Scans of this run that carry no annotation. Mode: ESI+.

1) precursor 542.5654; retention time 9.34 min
105.0693 (38) 149.0950 (29) 151.1103 (24) 195.1386 (23) 229.1153 (23) 249.0739 (24) 249.1091 (72) 256.2785 (29) 259.1308 (51) 260.1357 (44) 261.1478 (63) 285.1680 (23) 298.3000 (24) 298.3445 (41) 355.2010 (23) 358.8660 (23) 540.5513 (44) 542.5656 (999)

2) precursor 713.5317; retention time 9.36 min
187.1106 (86) 249.1590 (99) 281.2417 (92) 345.2076 (118) 363.2436 (89) 401.2291 (446) 402.2325 (88) 403.2443 (329) 417.2317 (98) 427.2448 (168) 429.2597 (999) 430.2640 (324) 431.2719 (221) 432.2787 (113) 457.2492 (85) 459.3157 (108) 711.5140 (365) 713.5366 (716)

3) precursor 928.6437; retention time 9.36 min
87.0418 (411) 124.0874 (193) 173.1173 (190) 203.1281 (292) 269.2468 (257) 319.1875 (321) 351.2155 (209) 393.2191 (183) 418.2546 (180) 465.3145 (186) 545.3469 (190) 629.4773 (254) 643.3815 (206) 713.5370 (241) 925.6377 (579) 926.6375 (501) 926.6771 (559) 928.6550 (999)

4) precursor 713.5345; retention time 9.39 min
399.1761 (64) 399.2079 (73) 401.2314 (501) 402.2329 (240) 403.2122 (131) 403.2453 (134) 417.2193 (69) 427.2470 (198) 428.2513 (113) 429.2629 (596) 430.2664 (142) 431.2343 (90) 431.2750 (259) 432.2689 (80) 710.4962 (73) 711.3985 (90) 711.5154 (410) 713.5357 (999)

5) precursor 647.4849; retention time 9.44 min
87.0447 (94) 109.0675 (52) 293.1709 (62) 333.1663 (48) 333.2157 (59) 335.1838 (57) 359.1896 (58) 359.2248 (94) 360.2233 (118) 361.1994 (76) 361.2347 (359) 362.2403 (133) 363.2156 (195) 364.2178 (87) 395.2575 (50) 645.4805 (225) 645.4893 (206) 647.4845 (999)

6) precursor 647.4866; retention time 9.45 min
173.1270 (45) 233.0858 (41) 255.2318 (45) 263.1624 (40) 317.1772 (41) 319.1821 (47) 319.2119 (43) 347.2198 (44) 359.2183 (75) 361.2350 (416) 362.2370 (145) 363.2160 (101) 364.2118 (52) 632.7516 (38) 643.4955 (54) 644.4865 (107) 645.4626 (336) 647.4841 (999)

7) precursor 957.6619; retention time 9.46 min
87.0431 (733) 117.0901 (276) 157.1239 (227) 175.1352 (361) 200.1201 (248) 203.1284 (999) 233.1702 (266) 255.2391 (297) 261.1707 (418) 277.1775 (223) 287.1823 (230) 291.2178 (234) 319.1812 (251) 475.3694 (209) 629.4728 (244) 699.4426 (251) 955.6793 (733) 955.6960 (903)

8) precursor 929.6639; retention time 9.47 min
87.0417 (83) 125.0920 (87) 349.1931 (85) 351.2144 (172) 377.2064 (82) 543.4364 (95) 587.3565 (83) 599.4238 (89) 644.3748 (82) 645.4002 (118) 647.4086 (105) 703.5231 (102) 713.5253 (93) 792.5961 (163) 793.6052 (96) 926.6505 (130) 927.6527 (642) 929.6650 (999)

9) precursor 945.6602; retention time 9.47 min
192.1066 (130) 261.1449 (151) 345.2029 (140) 387.2197 (218) 417.2552 (135) 459.3707 (133) 545.4231 (133) 559.4225 (185) 587.4819 (163) 629.4761 (436) 630.4821 (206) 632.4099 (147) 729.5227 (175) 941.6713 (168) 942.6425 (341) 942.6822 (265) 943.6497 (426) 945.6644 (999)

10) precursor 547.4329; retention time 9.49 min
159.1164 (21) 217.1154 (30) 263.1622 (999) 264.1661 (182) 281.1758 (20) 544.5761 (36) 547.4322 (196)

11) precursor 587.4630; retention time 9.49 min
159.1158 (26) 261.1470 (143) 262.1548 (41) 273.1491 (26) 275.1622 (999) 276.1650 (190) 277.1443 (32) 289.1748 (37) 301.1746 (37) 303.1908 (44) 333.2034 (82) 474.3121 (51) 475.3236 (48) 531.3976 (30) 585.0723 (29) 585.4489 (53) 585.5246 (30) 587.4615 (242)

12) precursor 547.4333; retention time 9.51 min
217.1209 (20) 263.1622 (999) 264.1656 (181) 265.1665 (24) 547.4325 (184)

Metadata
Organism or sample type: Homo sapiens
Instrument: maXis
Study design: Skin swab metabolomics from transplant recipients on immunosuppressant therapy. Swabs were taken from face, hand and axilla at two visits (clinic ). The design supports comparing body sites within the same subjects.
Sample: side: Right; clinical group: transplant recipients, chronic illness; extract: methanol 100%; treatment: immunosuppressant therapy after organ transplant; method: reverse phase C18, ESI positive, maXis Impact HD; material: face skin swab; time: lab visit
Data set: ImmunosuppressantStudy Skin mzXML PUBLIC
